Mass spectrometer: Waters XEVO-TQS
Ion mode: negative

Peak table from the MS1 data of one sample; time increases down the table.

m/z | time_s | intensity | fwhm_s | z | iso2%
269.266 | 182 | 1.6e6 | 42 | - | -
267.282 | 182 | 1.5e6 | 29 | - | -
123.619 | 182 | 1.4e6 | 16 | - | -
267.089 | 182 | 1.3e6 | 58 | - | -
92.695 | 182 | 1.2e6 | 13 | - | -
127.781 | 184 | 1.0e6 | 24 | - | -
200.701 | 184 | 8.5e5 | 21 | - | -
498.951 | 187 | 1.6e6 | 66 | - | -
168.755 | 187 | 1.5e6 | 24 | - | -
479.427 | 187 | 1.2e6 | 16 | - | -
158.896 | 187 | 1.2e6 | 24 | - | -
340.901 | 190 | 1.6e6 | 32 | - | -
269.202 | 190 | 1.6e6 | 26 | - | -
267.218 | 190 | 1.5e6 | 53 | - | -
120.610 | 190 | 1.4e6 | 21 | - | -
266.641 | 190 | 1.4e6 | 97 | - | -
341.093 | 190 | 1.2e6 | 16 | - | -
248.716 | 192 | 1.3e6 | 45 | - | -
94.872 | 192 | 1.1e6 | 24 | - | -
156.527 | 192 | 1.0e6 | 24 | - | -
248.972 | 192 | 7.4e5 | 18 | - | -
232.775 | 195 | 1.3e6 | 32 | - | -
232.647 | 195 | 9.6e5 | 58 | - | -
241.034 | 195 | 8.0e5 | 34 | - | -
212.801 | 195 | 7.5e5 | 29 | - | -
232.967 | 198 | 1.5e6 | 37 | - | -
136.680 | 198 | 1.3e6 | 45 | - | -
158.768 | 200 | 1.7e6 | 29 | - | -
157.231 | 200 | 1.6e6 | 50 | - | -
125.668 | 200 | 1.5e6 | 32 | - | -
201.086 | 200 | 1.5e6 | 26 | - | -
120.674 | 200 | 1.2e6 | 24 | - | -
232.583 | 200 | 1.0e6 | 21 | - | -
479.235 | 203 | 1.6e6 | 29 | - | -
92.823 | 203 | 1.6e6 | 100 | - | -
216.386 | 203 | 1.6e6 | 24 | - | -
268.690 | 203 | 1.2e6 | 21 | - | -
92.631 | 203 | 1.0e6 | 40 | - | -
366.891 | 203 | 8.4e5 | 21 | - | -
172.468 | 206 | 1.4e6 | 26 | - | -
186.745 | 206 | 1.4e6 | 29 | - | -
241.162 | 206 | 1.2e6 | 29 | - | -
89.302 | 206 | 1.2e6 | 45 | - | -
268.754 | 206 | 9.9e5 | 18 | - | -
125.604 | 206 | 8.4e5 | 26 | - | -
164.465 | 208 | 1.4e6 | 42 | - | -
156.655 | 208 | 1.2e6 | 40 | - | -
185.016 | 208 | 9.4e5 | 34 | - | -
256.206 | 211 | 1.6e6 | 58 | - | -
141.417 | 211 | 1.2e6 | 63 | - | -
233.160 | 211 | 1.0e6 | 37 | - | -
124.067 | 213 | 1.6e6 | 55 | - | -
151.661 | 213 | 1.6e6 | 50 | - | -
95.064 | 213 | 1.5e6 | 24 | - | -
119.073 | 213 | 1.4e6 | 16 | - | -
498.503 | 213 | 1.4e6 | 21 | - | -
233.224 | 213 | 1.3e6 | 37 | - | -
135.847 | 213 | 1.3e6 | 13 | - | -
170.804 | 213 | 9.5e5 | 42 | - | -
232.839 | 216 | 1.4e6 | 11 | - | -
478.723 | 216 | 1.4e6 | 13 | - | -
128.293 | 216 | 1.4e6 | 55 | - | -
93.272 | 216 | 1.2e6 | 40 | - | -
265.041 | 216 | 1.1e6 | 40 | - | -
116.512 | 216 | 9.8e5 | 16 | - | -
200.637 | 216 | 9.2e5 | 18 | - | -
499.015 | 219 | 1.3e6 | 66 | - | -
280.917 | 219 | 1.2e6 | 26 | - | -
249.164 | 221 | 1.4e6 | 37 | - | -
158.703 | 221 | 1.4e6 | 34 | - | -
255.950 | 221 | 1.2e6 | 71 | - | -
248.908 | 221 | 9.8e5 | 21 | - | -
92.695 | 224 | 1.5e6 | 58 | - | -
341.221 | 224 | 1.4e6 | 13 | - | -
152.173 | 227 | 1.7e6 | 24 | - | -
341.093 | 227 | 1.6e6 | 32 | - | -
498.759 | 227 | 1.5e6 | 18 | - | -
128.101 | 227 | 1.5e6 | 161 | - | -
135.911 | 227 | 1.4e6 | 40 | - | -
256.398 | 227 | 1.3e6 | 11 | - | -
284.182 | 229 | 1.2e6 | 58 | - | -
114.400 | 229 | 1.1e6 | 63 | - | -
120.610 | 229 | 1.0e6 | 21 | - | -
227.142 | 229 | 7.6e5 | 32 | - | -
255.886 | 232 | 1.7e6 | 90 | - | -
171.316 | 232 | 1.6e6 | 26 | - | -
269.074 | 232 | 1.4e6 | 40 | - | -
152.109 | 232 | 1.3e6 | 37 | - | -
255.758 | 232 | 1.2e6 | 16 | - | -
201.086 | 232 | 1.2e6 | 26 | - | -
135.975 | 232 | 1.2e6 | 45 | - | -
125.860 | 232 | 1.1e6 | 32 | - | -
264.721 | 232 | 8.9e5 | 29 | - | -
136.104 | 235 | 1.5e6 | 58 | - | -
197.116 | 235 | 1.5e6 | 24 | - | -
127.781 | 235 | 1.4e6 | 21 | - | -
265.297 | 235 | 1.4e6 | 26 | - | -
173.236 | 235 | 1.3e6 | 29 | - | -
200.765 | 235 | 1.2e6 | 53 | - | -
174.965 | 235 | 1.1e6 | 18 | - | -
165.874 | 235 | 1.0e6 | 24 | - | -
157.039 | 237 | 1.6e6 | 45 | - | -
232.967 | 237 | 1.6e6 | 24 | - | -
478.915 | 237 | 1.4e6 | 34 | - | -
248.780 | 237 | 1.3e6 | 32 | - | -
266.577 | 237 | 1.2e6 | 18 | - | -
256.334 | 237 | 1.2e6 | 76 | - | -
215.042 | 237 | 9.8e5 | 26 | - | -
217.411 | 237 | 7.6e5 | 16 | - | -
187.257 | 240 | 1.5e6 | 37 | - | -
451.454 | 240 | 1.1e6 | 16 | - | -
265.233 | 240 | 1.0e6 | 29 | - | -
127.909 | 242 | 1.6e6 | 87 | - | -
137.256 | 242 | 1.5e6 | 29 | - | -
123.619 | 242 | 1.5e6 | 24 | - | -
232.903 | 242 | 1.3e6 | 58 | - | -
284.310 | 242 | 1.2e6 | 26 | - | -
126.116 | 242 | 1.0e6 | 26 | - | -
265.169 | 242 | 1.0e6 | 21 | - | -
158.703 | 242 | 9.4e5 | 13 | - | -
125.796 | 242 | 8.9e5 | 13 | - | -
95.256 | 242 | 8.0e5 | 29 | - | -
266.961 | 245 | 1.7e6 | 76 | - | -
187.193 | 245 | 1.6e6 | 42 | - | -
341.029 | 245 | 1.4e6 | 16 | - | -
690.595 | 245 | 1.3e6 | 29 | - | -
340.965 | 245 | 1.2e6 | 32 | - | -
499.015 | 248 | 1.6e6 | 40 | - | -
116.512 | 248 | 1.4e6 | 29 | - | -
156.975 | 248 | 1.2e6 | 18 | - | -
340.709 | 248 | 1.2e6 | 16 | - | -
186.745 | 248 | 1.1e6 | 32 | - | -
264.913 | 248 | 1.1e6 | 24 | - | -
164.401 | 250 | 1.6e6 | 34 | - | -
499.079 | 250 | 1.5e6 | 21 | - | -
282.582 | 250 | 1.4e6 | 16 | - | -
127.524 | 250 | 1.3e6 | 16 | - | -
478.787 | 250 | 1.0e6 | 34 | - | -
135.719 | 253 | 1.4e6 | 47 | - | -
479.107 | 253 | 1.3e6 | 13 | - | -
186.809 | 253 | 1.2e6 | 55 | - | -
123.491 | 253 | 1.0e6 | 40 | - | -
147.308 | 253 | 9.6e5 | 26 | - | -
92.631 | 256 | 1.6e6 | 13 | - | -
151.917 | 256 | 1.4e6 | 29 | - | -
123.555 | 256 | 1.4e6 | 74 | - | -
256.270 | 256 | 1.3e6 | 100 | - | -
498.631 | 256 | 1.3e6 | 13 | - | -
118.817 | 256 | 1.2e6 | 55 | - | -
477.699 | 258 | 1.5e6 | 13 | - | -
156.911 | 258 | 1.5e6 | 55 | - | -
125.924 | 258 | 1.3e6 | 32 | - | -
265.361 | 258 | 1.3e6 | 26 | - | -
264.977 | 258 | 1.2e6 | 13 | - | -
449.597 | 258 | 9.5e5 | 24 | - | -
125.604 | 261 | 1.5e6 | 32 | - | -
158.960 | 261 | 1.5e6 | 21 | - | -
88.662 | 261 | 1.5e6 | 21 | - | -
268.754 | 261 | 1.5e6 | 21 | - | -
256.462 | 261 | 1.4e6 | 42 | - | -
158.832 | 261 | 1.2e6 | 21 | - | -
196.860 | 261 | 1.2e6 | 21 | - | -
118.753 | 261 | 1.1e6 | 53 | - | -
200.637 | 261 | 8.2e5 | 18 | - | -
264.849 | 264 | 1.4e6 | 26 | - | -
135.783 | 264 | 1.4e6 | 18 | - | -
123.683 | 264 | 1.4e6 | 29 | - | -
232.775 | 266 | 1.6e6 | 40 | - | -
256.398 | 266 | 1.5e6 | 71 | - | -
168.883 | 266 | 1.5e6 | 53 | - | -
451.070 | 266 | 1.3e6 | 32 | - | -
478.723 | 269 | 1.6e6 | 26 | - | -
157.167 | 269 | 1.5e6 | 42 | - | -
180.407 | 269 | 1.5e6 | 24 | - | -
88.598 | 269 | 1.4e6 | 47 | - | -
233.096 | 269 | 1.4e6 | 29 | - | -
241.290 | 271 | 1.2e6 | 29 | - | -
159.024 | 271 | 1.0e6 | 34 | - | -
125.796 | 277 | 1.3e6 | 58 | - | -
168.947 | 277 | 1.3e6 | 40 | - | -
214.850 | 277 | 1.2e6 | 29 | - | -
340.901 | 277 | 1.1e6 | 45 | - | -
93.336 | 277 | 1.1e6 | 26 | - | -
157.231 | 277 | 8.7e5 | 16 | - | -
154.862 | 279 | 1.5e6 | 32 | - | -
165.938 | 279 | 1.3e6 | 13 | - | -
165.746 | 279 | 1.3e6 | 21 | - | -
268.946 | 279 | 1.3e6 | 21 | - | -
88.790 | 279 | 9.9e5 | 37 | - | -
152.173 | 279 | 9.4e5 | 40 | - | -
157.039 | 279 | 8.6e5 | 11 | - | -
93.272 | 279 | 7.2e5 | 18 | - | -
95.064 | 282 | 1.5e6 | 47 | - | -
498.567 | 282 | 1.3e6 | 53 | - | -
449.597 | 282 | 1.3e6 | 13 | - | -
232.839 | 285 | 1.4e6 | 58 | - | -
89.046 | 285 | 1.4e6 | 58 | - | -
157.103 | 285 | 1.2e6 | 16 | - | -
93.208 | 285 | 1.2e6 | 40 | - | -
197.116 | 285 | 9.4e5 | 21 | - | -
